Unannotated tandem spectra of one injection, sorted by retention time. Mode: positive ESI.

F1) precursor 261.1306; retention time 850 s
62.9820|6
84.9571|4
84.9713|1
87.9758|8
133.9316|4
188.0670|11
196.1007|16
196.2471|1
198.9273|6
215.8679|8
229.1761|2
243.2472|5
246.2196|1
250.0998|3
250.1154|2
261.1310|100

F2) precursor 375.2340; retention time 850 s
80.9456|9
114.0361|4
123.0368|26
148.9644|23
149.0024|2
203.7724|3
231.9919|4
233.1340|6
271.2832|6
288.0941|12
288.1479|1
288.2800|4
288.8965|7
309.8275|4
311.8340|4
319.2324|17
334.0748|3
346.1823|2
346.4084|1
375.2351|100

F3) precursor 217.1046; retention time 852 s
68.9675|4
80.9475|4
83.0586|67
83.0863|5
83.0995|3
94.0449|10
136.9263|21
137.1154|5
142.8534|12
154.0456|24
167.2045|2
217.1024|100

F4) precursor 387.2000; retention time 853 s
89.0591|17
97.1000|22
119.0866|54
119.1153|6
119.1335|4
132.0883|12
134.9749|29
160.9788|22
163.0708|24
169.8919|4
187.0338|27
188.0697|22
210.0544|15
214.8857|4
232.1567|4
248.7701|2
281.0894|9
288.2315|20
288.2765|3
298.9996|3
329.1848|4
331.1949|18
338.8776|19
338.9062|5
344.8328|23
344.8884|2
348.0891|19
371.1191|26
387.1969|100

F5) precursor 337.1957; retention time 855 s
84.9587|21
111.0883|16
132.9837|8
162.0374|28
162.0932|21
162.1067|9
162.1241|2
162.8815|26
178.0193|6
182.0839|3
192.9187|12
193.0037|9
202.8151|6
202.9180|33
204.8115|4
207.0097|31
219.0573|12
219.8980|17
220.8842|11
225.0603|5
247.1297|25
249.1098|24
249.1447|5
251.0887|17
260.0622|11
261.7499|12
277.1376|24
277.1754|3
304.1478|19
310.1346|6
310.7273|5
319.1493|10
319.1821|33
319.3678|7
321.2047|17
337.1993|100

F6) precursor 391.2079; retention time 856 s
64.9770|71
86.9997|60
115.0042|18
124.9369|79
129.9852|100
137.0620|17
139.0732|49
154.9883|34
197.9756|54
198.0180|7
209.0864|45
223.1234|89
246.1226|78
264.8166|9
273.2050|22
274.8903|56
281.0401|45
296.8137|9
307.1141|68
307.1543|10
319.3622|32
324.8882|47
335.0787|12
347.3421|5
375.2117|75
375.2962|6

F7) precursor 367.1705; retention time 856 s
73.0287|40
86.0973|44
108.9619|28
109.0219|12
160.0429|78
176.0647|21
183.0623|14
193.0809|24
195.0662|20
207.0960|18
209.0712|24
217.0596|22
217.1433|14
220.0398|22
228.1216|28
229.8927|31
233.1687|21
234.1670|15
237.1090|100
247.1284|19
248.1620|15
252.1529|38
255.8650|34
258.8524|23
264.9299|23
265.1538|27
271.0847|25
275.0743|43
279.1146|26
279.1534|30
293.1356|30
321.1238|12
327.8454|21
332.9895|31
349.1986|20
367.1659|14

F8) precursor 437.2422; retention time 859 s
90.9744|41
95.0840|33
97.0259|15
130.0996|25
138.0271|30
138.0576|3
152.0761|23
152.1087|2
177.0493|20
221.0788|21
221.1047|10
221.1784|6
231.7590|12
234.9209|16
270.2776|33
287.0680|20
303.0490|9
303.9741|8
323.8719|13
326.0347|13
349.9017|21
352.1867|19
363.1777|23
363.2231|4
379.0630|46
389.8771|2
393.3730|4
394.2395|2
399.0967|3
407.2377|31
407.2944|3
418.7961|34
418.8517|4
422.3212|16
427.4489|16
437.2460|100

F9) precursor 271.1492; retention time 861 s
87.8775|7
93.9066|11
105.0660|45
132.1029|100
132.1382|7
132.1643|3
150.0944|65
176.1012|9
185.0930|9
231.0570|79
256.2055|46
271.1483|90

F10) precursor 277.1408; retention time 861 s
80.0479|71
80.0874|4
81.1003|7
82.9431|21
82.9581|37
117.0674|100
117.1114|7
154.0835|68
154.1223|5
154.1492|3
158.0520|35
158.0882|3
189.0403|35
191.0871|5
192.8834|33
217.1950|43
217.2238|6
239.1154|17
239.8092|9
277.1429|57

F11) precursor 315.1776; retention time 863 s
80.9479|28
98.9984|3
100.9364|11
101.9654|34
139.1076|11
167.0659|23
167.1055|2
167.1331|2
170.9291|19
172.0093|27
184.0428|37
184.0800|3
188.1431|14
207.1346|21
209.8239|32
209.8676|2
255.1539|8
271.1528|25
276.0562|12
315.1777|100

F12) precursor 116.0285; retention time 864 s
62.9287|20
62.9806|56
63.0142|3
70.0670|44
70.0814|15
86.0162|100
86.0514|5
89.0376|20
89.0531|4

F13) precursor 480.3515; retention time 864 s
133.0834|8
133.1155|1
255.8881|1
263.1182|2
288.9721|13
289.0439|1
310.8470|4
327.0349|3
337.1616|2
362.8544|4
393.2084|9
412.2128|2
430.2018|2
435.9230|2
436.7187|9
441.7935|4
449.9892|11
451.3038|3
465.2849|1
480.3520|100

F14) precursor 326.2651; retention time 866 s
121.1012|15
137.0538|7
163.0713|21
164.9480|9
188.9122|26
188.9497|3
209.7867|6
209.9923|2
210.0787|17
210.1048|3
212.1998|18
221.1862|10
271.1508|29
271.2207|2
289.7910|25
289.8415|3
289.8770|2
291.1524|6
294.1737|28
295.2873|1
296.3395|2
322.4008|5
326.2652|100

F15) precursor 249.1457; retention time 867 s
64.0646|17
83.0824|58
123.0855|52
137.0428|100
137.0823|31
137.0977|14
156.9939|18
208.2054|49
232.9219|38
249.1472|39

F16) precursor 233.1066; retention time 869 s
84.9576|13
131.0405|100
131.0922|2
131.1241|2
153.0218|79
153.0464|10
188.9131|46
191.0757|5
215.0690|25
215.1049|4
216.8932|40

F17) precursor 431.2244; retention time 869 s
90.9766|13
131.0784|47
144.8640|7
152.9818|19
153.0109|5
155.0695|57
158.9657|74
159.0162|4
159.9699|41
160.2031|5
173.0810|57
173.1497|4
203.0636|28
205.1616|25
226.9460|16
233.0648|14
235.0275|8
277.0957|27
296.2567|7
329.1885|17
348.7701|21
356.8787|7
364.2046|12
377.2281|12
382.4607|52
389.1739|34
431.2238|100

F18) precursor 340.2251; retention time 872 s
61.0829|65
66.8972|8
88.0731|34
88.1075|1
124.0504|21
143.0570|39
143.1021|4
147.1762|2
174.0764|16
177.0615|28
193.1198|12
217.0822|4
224.8477|14
244.1930|6
253.1955|2
294.8811|23
294.9527|1
296.1517|16
296.2025|21
297.7006|10
303.9276|11
309.0011|7
309.1661|9
320.9111|8
340.2233|100

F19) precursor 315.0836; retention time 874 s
62.0157|13
62.0593|11
80.9470|100
91.9853|23
98.0587|94
98.1055|3
125.0470|58
125.0799|4
127.1103|56
161.0589|32
164.1995|7
179.8420|13
219.0921|13
221.8773|8
239.2761|5
242.8772|54
242.9173|6
256.8689|37
273.0763|47

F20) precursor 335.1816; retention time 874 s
74.0586|33
80.9472|50
80.9864|2
98.0961|47
134.0931|77
134.1390|4
164.0824|38
199.0239|3
233.1136|100
233.1812|5
237.0736|40
239.0620|16
251.1457|62
261.1479|30
261.2183|2
276.2292|28
277.1406|80
277.2122|5
288.8709|20
291.1561|22
292.1565|30
305.1507|9
335.1832|94

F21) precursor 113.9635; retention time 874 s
60.9871|49
70.0628|34
70.0785|7
72.9229|24
72.9374|100
72.9628|6
74.9311|58
75.0021|38
75.0181|6

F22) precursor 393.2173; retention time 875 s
87.0421|29
111.0426|8
133.0850|61
161.0544|45
167.0659|28
169.0425|30
179.0646|46
179.1028|32
196.9589|33
198.1283|14
217.2730|17
228.9101|22
241.1048|9
250.1088|8
264.1424|33
265.1420|41
265.1869|7
270.8024|12
290.8680|28
305.1359|16
307.1449|14
333.4065|9
349.1935|17
350.1644|14
351.1724|39
353.2454|10
361.1992|20
363.2089|45
375.2167|41
377.2207|19
377.4091|8
393.2195|100

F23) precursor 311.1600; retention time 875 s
80.9472|54
80.9741|4
83.1138|10
85.0646|67
90.9756|66
90.9956|14
91.0298|4
93.0310|49
112.8993|30
123.0413|57
123.0794|6
138.0498|14
151.0769|40
168.1342|40
168.1821|5
177.9203|16
183.1337|100
183.2075|4
185.1293|41
197.0755|29
238.0909|46
238.1379|4
253.1209|15
275.1607|49
279.1216|78
279.1583|25
279.2084|7
282.1342|43
282.1866|3

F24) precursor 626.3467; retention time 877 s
107.9650|11
107.9857|2
169.1325|6
253.1167|7
306.2443|3
307.0293|3
330.1955|2
371.8197|2
393.1838|7
429.0034|4
436.7980|5
464.0325|3
490.8416|3
491.8589|11
507.1695|2
512.5531|15
513.7722|3
549.7836|4
554.6980|3
560.2930|3
561.0164|4
570.9124|1
571.9590|2
581.1634|4
583.1385|2
626.3458|100

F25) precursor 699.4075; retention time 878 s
90.9755|33
99.0988|3
204.0557|7
367.2723|2
376.4588|2
417.0001|25
417.2796|4
495.9365|20
503.7738|17
548.7723|18
584.7645|19
597.7809|7
643.5809|17
652.7477|2
681.6696|23
681.7420|3
692.1199|63
692.2145|5
692.2598|3
699.4150|100

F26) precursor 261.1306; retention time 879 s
66.0121|6
84.9587|16
113.0570|14
113.0804|2
121.0847|6
136.0753|20
136.1207|2
161.0917|21
161.1422|2
182.9352|15
182.9738|1
190.1080|6
192.9205|5
205.0858|9
205.1454|1
219.1764|23
219.2268|3
219.7913|3
245.1181|4
247.9531|3
258.9244|2
261.1306|100

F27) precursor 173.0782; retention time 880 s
68.9768|77
72.9371|100
72.9736|6
84.0800|87
90.9963|56
93.9516|33
96.9597|49
173.0793|56

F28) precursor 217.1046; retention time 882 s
80.9473|41
84.9954|57
85.0230|5
92.0566|12
95.0870|28
95.1142|4
95.1310|2
129.8801|13
131.0842|24
135.9848|4
136.9243|33
136.9723|2
144.0673|15
145.8581|4
171.0278|18
202.0918|19
204.1469|17
217.1030|100

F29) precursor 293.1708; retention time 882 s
82.9432|28
90.9770|18
99.0425|26
110.9739|11
123.0133|25
123.0391|37
123.1654|3
125.0199|26
126.0637|11
135.0780|16
139.1112|45
147.0546|25
147.0875|4
155.0660|6
160.9303|5
163.0724|14
179.1023|19
193.1480|14
195.8680|16
211.0829|10
212.1156|3
214.8241|20
234.9107|36
235.1283|9
238.1168|14
261.8966|5
266.1400|16
279.1215|10
293.1694|100

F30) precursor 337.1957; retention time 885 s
79.0147|20
79.0509|1
108.0811|16
115.0511|25
115.0822|1
115.1000|1
135.0048|2
155.9817|6
185.8920|4
207.1185|2
216.8703|15
216.9201|1
217.9003|14
221.1060|3
237.1090|22
245.1455|8
279.0471|19
294.2964|5
294.8714|4
295.8315|10
305.1324|10
307.1462|6
323.2581|8
334.8988|1
337.1966|100

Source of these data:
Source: Homo sapiens
Instrument: 6540 Q-TOF LC/MS
Treatment: IL-12/IL-18 plus anti-CD3/CD28
Material: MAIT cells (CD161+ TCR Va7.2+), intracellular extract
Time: 16 h
Dataset: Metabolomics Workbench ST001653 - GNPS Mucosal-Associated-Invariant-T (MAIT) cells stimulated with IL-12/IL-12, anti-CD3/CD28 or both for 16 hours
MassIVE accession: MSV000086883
